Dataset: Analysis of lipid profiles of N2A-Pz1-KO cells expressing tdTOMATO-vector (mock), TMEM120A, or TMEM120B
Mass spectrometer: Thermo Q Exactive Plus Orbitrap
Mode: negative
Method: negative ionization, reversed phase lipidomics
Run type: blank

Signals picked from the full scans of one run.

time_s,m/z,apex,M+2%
981,301.1655,2.1e4,-
981,209.0795,2.0e4,-
981,283.1551,2.0e4,-
981,203.9409,2.0e4,-
981,343.1759,1.9e4,-
981,539.5038,1.8e4,-
981,270.2519,5.8e4,-
981,317.8670,2.8e4,-
981,541.3380,1.9e4,-
982,732.7689,3.3e4,-
982,259.1186,2.8e4,-
982,248.0800,2.3e4,-
982,322.9814,2.3e4,-
982,227.0925,2.7e4,-
982,323.2201,2.6e4,-
982,431.8739,2.4e4,-
982,301.2171,1.9e4,-
982,283.2279,1.8e4,-
983,297.2797,5.1e4,-
983,387.0036,1.9e4,-
983,746.7844,5.3e4,-
983,344.0870,2.9e4,-
983,367.9530,1.8e4,-
984,207.0122,2.5e4,-
984,200.9609,2.0e4,-
984,213.1496,6.0e4,-
984,219.8553,3.1e4,-
984,489.8978,2.6e4,-
984,321.2103,2.0e4,-
984,286.9275,1.9e4,-
984,206.9423,1.8e4,-
985,317.2502,2.0e4,-
985,694.9579,1.9e4,-
985,253.1445,3.9e4,-
985,405.9241,2.2e4,-
985,363.2515,2.2e4,-
985,468.2815,1.8e4,-
986,254.2207,2.8e4,-
986,229.1808,2.8e4,-
986,264.0301,2.5e4,-
